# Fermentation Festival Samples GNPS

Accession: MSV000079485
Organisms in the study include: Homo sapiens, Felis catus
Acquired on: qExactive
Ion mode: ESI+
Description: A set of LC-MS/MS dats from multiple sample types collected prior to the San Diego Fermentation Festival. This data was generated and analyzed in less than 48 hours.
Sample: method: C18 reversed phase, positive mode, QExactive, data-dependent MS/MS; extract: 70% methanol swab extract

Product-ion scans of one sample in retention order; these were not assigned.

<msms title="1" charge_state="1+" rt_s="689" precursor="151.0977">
<mz_values>107.0608 107.0857 108.0561 109.0646 109.0763 109.1014 110.0715 111.0794 113.9638 123.0804 123.1170 124.0870 133.1012 134.0712 151.0977</mz_values>
<intensity_values>11 58 9 29 82 21 507 743 9 10 10 141 23 117 999</intensity_values>
</msms>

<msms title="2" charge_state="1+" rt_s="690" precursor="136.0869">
<mz_values>109.0108 109.0763 119.0601 121.0886 133.1503 136.0867</mz_values>
<intensity_values>20 333 100 22 11 999</intensity_values>
</msms>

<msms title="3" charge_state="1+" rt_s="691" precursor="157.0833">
<mz_values>113.0710 115.0868 115.9642 133.9746 139.0696 157.0834</mz_values>
<intensity_values>19 159 999 216 13 820</intensity_values>
</msms>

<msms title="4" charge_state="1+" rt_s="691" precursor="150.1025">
<mz_values>108.9043 109.0763 110.0603 110.0841 123.0916 133.0762 150.1024</mz_values>
<intensity_values>17 165 19 161 14 112 999</intensity_values>
</msms>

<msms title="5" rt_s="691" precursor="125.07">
<mz_values>107.0609 108.0561 108.0640 125.0710</mz_values>
<intensity_values>6 5 6 999</intensity_values>
</msms>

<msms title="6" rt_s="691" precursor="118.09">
<mz_values>100.0760 100.1124 101.0601 118.0864</mz_values>
<intensity_values>15 356 43 999</intensity_values>
</msms>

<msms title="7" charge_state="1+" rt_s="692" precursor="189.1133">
<mz_values>107.0606 118.9494 119.9570 120.9651 121.9728 148.0868 172.0871 189.1133</mz_values>
<intensity_values>488 14 10 11 12 670 21 999</intensity_values>
</msms>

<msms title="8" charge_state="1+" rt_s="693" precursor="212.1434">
<mz_values>116.0558 120.0809 181.1017 212.1436</mz_values>
<intensity_values>23 216 221 999</intensity_values>
</msms>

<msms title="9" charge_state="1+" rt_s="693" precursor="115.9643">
<mz_values>115.9643 116.0705 116.0819 116.1071 116.1434</mz_values>
<intensity_values>999 36 66 90 142</intensity_values>
</msms>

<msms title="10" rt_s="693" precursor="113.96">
<mz_values>100.0061 104.9543 108.9583 109.0115 113.9639</mz_values>
<intensity_values>404 34 28 23 999</intensity_values>
</msms>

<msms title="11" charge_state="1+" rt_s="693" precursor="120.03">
<mz_values>102.0916 113.9639 115.9642 116.9723</mz_values>
<intensity_values>231 466 999 225</intensity_values>
</msms>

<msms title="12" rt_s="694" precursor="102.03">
<mz_values>102.0665 102.0742 102.0916 102.1280</mz_values>
<intensity_values>129 71 535 999</intensity_values>
</msms>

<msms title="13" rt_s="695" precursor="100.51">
<mz_values>100.0760 100.1123 100.9571</mz_values>
<intensity_values>999 91 189</intensity_values>
</msms>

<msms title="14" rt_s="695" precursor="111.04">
<mz_values>102.9567 102.9636 106.0149</mz_values>
<intensity_values>999 546 508</intensity_values>
</msms>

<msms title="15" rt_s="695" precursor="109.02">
<mz_values>109.0649 109.0763 109.1016</mz_values>
<intensity_values>132 999 513</intensity_values>
</msms>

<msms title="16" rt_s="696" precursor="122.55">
<mz_values>100.0248 105.0338 105.0440 113.9636 116.9663 117.9667 118.0350</mz_values>
<intensity_values>999 71 42 88 78 62 177</intensity_values>
</msms>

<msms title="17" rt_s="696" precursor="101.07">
<mz_values>100.9570 101.0607 101.0714 101.0794 101.1161</mz_values>
<intensity_values>129 277 999 387 25</intensity_values>
</msms>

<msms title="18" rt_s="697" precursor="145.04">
<mz_values>103.9558 104.0089 121.9663 122.0193 131.9616</mz_values>
<intensity_values>166 44 999 937 15</intensity_values>
</msms>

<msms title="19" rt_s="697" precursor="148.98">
<mz_values>105.0336 107.0859 107.9061 107.9507 111.0442 112.9560 113.9637 121.0286 121.1011 121.9659 125.9611 130.9664 131.0490 148.9769</mz_values>
<intensity_values>378 14 22 464 18 14 65 397 36 127 281 746 86 999</intensity_values>
</msms>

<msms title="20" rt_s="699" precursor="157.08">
<mz_values>105.9553 111.0805 111.9686 113.9641 115.9644 116.9721 121.1014 123.9658 126.9555 131.9740 133.9501 133.9756 139.0752 139.1117 142.9785 144.9659 151.9607 157.0835</mz_values>
<intensity_values>73 36 13 75 999 11 33 46 390 15 216 167 15 39 33 123 89 446</intensity_values>
</msms>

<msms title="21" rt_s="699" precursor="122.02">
<mz_values>103.9558 104.0088 116.9664 122.0194</mz_values>
<intensity_values>33 50 845 999</intensity_values>
</msms>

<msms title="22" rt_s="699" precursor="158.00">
<mz_values>102.0916 106.9922 111.9687 113.9638 115.9641 116.9670 125.0026 129.9792 139.9634 139.9824 141.9782 158.0033</mz_values>
<intensity_values>51 879 168 29 26 34 999 29 10 38 16 49</intensity_values>
</msms>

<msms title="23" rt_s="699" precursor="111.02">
<mz_values>111.0444 111.0560 111.0806 111.0922</mz_values>
<intensity_values>443 222 999 341</intensity_values>
</msms>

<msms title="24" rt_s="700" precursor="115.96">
<mz_values>113.9637</mz_values>
<intensity_values>999</intensity_values>
</msms>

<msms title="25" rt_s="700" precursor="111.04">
<mz_values>106.0151</mz_values>
<intensity_values>999</intensity_values>
</msms>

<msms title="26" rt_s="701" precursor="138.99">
<mz_values>111.0807 113.9638 114.9709 115.9702 116.9721 121.0284 121.0396 121.0647 121.1013 131.9743</mz_values>
<intensity_values>13 168 13 999 267 133 39 10 44 36</intensity_values>
</msms>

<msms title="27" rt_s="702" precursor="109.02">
<mz_values>109.0301 109.0649 109.0763 109.0847 109.1013</mz_values>
<intensity_values>40 367 324 151 999</intensity_values>
</msms>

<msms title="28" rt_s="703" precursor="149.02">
<mz_values>105.0337 107.9507 111.0441 112.9564 113.9640 115.9702 121.0286 121.1014 121.9663 125.9611 130.9664 131.0490 138.9861 149.0232</mz_values>
<intensity_values>159 369 8 13 19 41 153 16 25 217 650 42 15 999</intensity_values>
</msms>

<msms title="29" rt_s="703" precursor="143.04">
<mz_values>101.0712 101.9503 102.0133 107.0856 113.9639 114.9657 116.9659 117.9664 118.9678 119.9618 120.0237 125.0598 125.0961 131.9745 132.9760 140.9830</mz_values>
<intensity_values>28 36 135 29 101 161 43 76 31 40 999 13 49 21 40 27</intensity_values>
</msms>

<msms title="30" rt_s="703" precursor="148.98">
<mz_values>103.0546 105.0337 107.0856 107.9507 111.0442 112.9557 113.9635 115.9699 121.0286 121.1015 121.9663 125.9610 130.9664 131.0490 138.9858 148.9769</mz_values>
<intensity_values>10 240 10 375 11 13 11 53 196 9 33 254 782 74 22 999</intensity_values>
</msms>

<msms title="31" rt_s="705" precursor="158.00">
<mz_values>102.0915 106.9922 111.9686 116.9661 125.0026 129.9793 139.9820 141.9783 158.0035</mz_values>
<intensity_values>38 790 142 10 999 21 22 11 57</intensity_values>
</msms>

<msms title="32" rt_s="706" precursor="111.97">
<mz_values>111.9686 112.0394 112.0504</mz_values>
<intensity_values>999 449 91</intensity_values>
</msms>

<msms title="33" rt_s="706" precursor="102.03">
<mz_values>102.0135 102.0917 102.1281</mz_values>
<intensity_values>48 999 821</intensity_values>
</msms>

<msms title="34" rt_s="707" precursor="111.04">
<mz_values>111.0443 111.0556 111.0807 111.0918</mz_values>
<intensity_values>655 111 999 220</intensity_values>
</msms>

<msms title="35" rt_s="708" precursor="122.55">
<mz_values>100.0250 104.0089 105.0338 115.9699 116.9664 117.9662</mz_values>
<intensity_values>21 19 26 19 999 403</intensity_values>
</msms>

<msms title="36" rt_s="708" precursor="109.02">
<mz_values>105.4755</mz_values>
<intensity_values>999</intensity_values>
</msms>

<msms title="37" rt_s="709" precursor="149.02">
<mz_values>103.0544 105.0337 107.9507 111.0444 112.9558 113.9639 115.9700 121.0285 121.1012 121.9660 125.9610 130.9664 131.0490 138.9858 149.0232</mz_values>
<intensity_values>9 163 283 15 9 7 38 135 10 19 171 538 58 25 999</intensity_values>
</msms>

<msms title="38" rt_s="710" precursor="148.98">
<mz_values>103.0542 105.0338 107.0860 107.9507 111.0445 113.9637 115.9702 121.0286 121.1011 121.9663 125.9611 130.9664 131.0494 138.9859 148.9769</mz_values>
<intensity_values>20 284 10 416 30 24 66 236 13 15 256 819 87 36 999</intensity_values>
</msms>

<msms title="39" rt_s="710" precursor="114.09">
<mz_values>108.9586 114.0916</mz_values>
<intensity_values>23 999</intensity_values>
</msms>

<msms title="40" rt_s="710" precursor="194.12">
<mz_values>108.9613 113.9639 116.9663 118.9543 119.9623 124.9671 135.0440 141.9703 142.9781 147.9568 152.9623 156.9576 170.9138 170.9729 188.9246 194.1174</mz_values>
<intensity_values>14 23 25 102 25 22 281 553 246 64 62 106 64 999 135 837</intensity_values>
</msms>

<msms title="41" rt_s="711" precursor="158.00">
<mz_values>102.0919 106.9922 111.9686 116.9662 125.0026 129.9790 139.9635 139.9821 141.9785 158.0038</mz_values>
<intensity_values>44 828 198 21 999 39 11 33 10 42</intensity_values>
</msms>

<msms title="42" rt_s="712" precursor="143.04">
<mz_values>101.9406 101.9505 102.0133 107.0856 113.9637 114.9660 116.9664 117.9664 118.9629 119.9513 119.9615 120.0238 125.0962 131.9737 132.9765 140.9825</mz_values>
<intensity_values>10 25 147 38 109 197 82 88 34 14 26 999 63 14 59 37</intensity_values>
</msms>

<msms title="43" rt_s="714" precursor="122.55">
<mz_values>105.0337 116.9663 117.9662</mz_values>
<intensity_values>42 999 419</intensity_values>
</msms>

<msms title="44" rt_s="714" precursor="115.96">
<mz_values>107.9900 113.9639 115.9625</mz_values>
<intensity_values>123 466 999</intensity_values>
</msms>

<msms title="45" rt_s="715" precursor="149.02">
<mz_values>103.0547 105.0337 107.0860 107.9507 111.0446 115.9699 121.0285 121.0647 121.1012 121.9665 125.9611 130.9664 131.0491 132.9703 138.9858 149.0232</mz_values>
<intensity_values>6 202 5 231 7 42 143 5 7 9 140 445 64 5 22 999</intensity_values>
</msms>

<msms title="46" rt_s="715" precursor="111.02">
<mz_values>111.0444 111.0808</mz_values>
<intensity_values>775 999</intensity_values>
</msms>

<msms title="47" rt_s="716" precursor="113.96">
<mz_values>108.9585 113.9639</mz_values>
<intensity_values>36 999</intensity_values>
</msms>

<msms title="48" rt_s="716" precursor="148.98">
<mz_values>103.0544 105.0337 107.0860 107.9507 111.0440 112.9563 115.9702 121.0285 121.1013 121.9660 125.9609 130.9664 131.0490 131.0855 138.9860 148.9768</mz_values>
<intensity_values>13 404 10 455 17 11 50 246 30 14 245 818 109 11 31 999</intensity_values>
</msms>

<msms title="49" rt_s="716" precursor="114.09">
<mz_values>108.9586 114.0915</mz_values>
<intensity_values>22 999</intensity_values>
</msms>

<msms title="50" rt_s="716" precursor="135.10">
<mz_values>107.0491 107.0857 116.9665</mz_values>
<intensity_values>503 999 275</intensity_values>
</msms>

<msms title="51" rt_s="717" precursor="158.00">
<mz_values>102.0917 106.9922 111.9686 125.0026 129.9786 139.9631 139.9821 158.0027</mz_values>
<intensity_values>45 839 259 999 55 25 28 39</intensity_values>
</msms>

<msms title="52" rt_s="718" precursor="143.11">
<mz_values>101.9502 102.0133 107.0859 113.9638 114.9653 116.9664 117.9662 118.9631 119.9514 119.9616 120.0237 125.0596 125.0963 131.9749 132.9774 140.9827 143.1066</mz_values>
<intensity_values>20 126 42 224 362 112 141 54 13 55 999 43 89 64 103 59 114</intensity_values>
</msms>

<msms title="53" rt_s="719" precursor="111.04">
<mz_values>107.7529</mz_values>
<intensity_values>999</intensity_values>
</msms>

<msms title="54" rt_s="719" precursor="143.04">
<mz_values>101.9405 101.9507 102.0134 107.0860 113.9639 114.9660 116.9665 117.9662 118.9625 119.9617 120.0238 125.0599 125.0961 131.9744 132.9763 140.9826</mz_values>
<intensity_values>14 18 117 16 194 402 95 116 90 17 999 21 100 21 101 38</intensity_values>
</msms>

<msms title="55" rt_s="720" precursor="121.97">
<mz_values>105.0331 107.0495 116.9664</mz_values>
<intensity_values>26 27 999</intensity_values>
</msms>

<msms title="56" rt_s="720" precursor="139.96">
<mz_values>111.9687 116.9664</mz_values>
<intensity_values>163 999</intensity_values>
</msms>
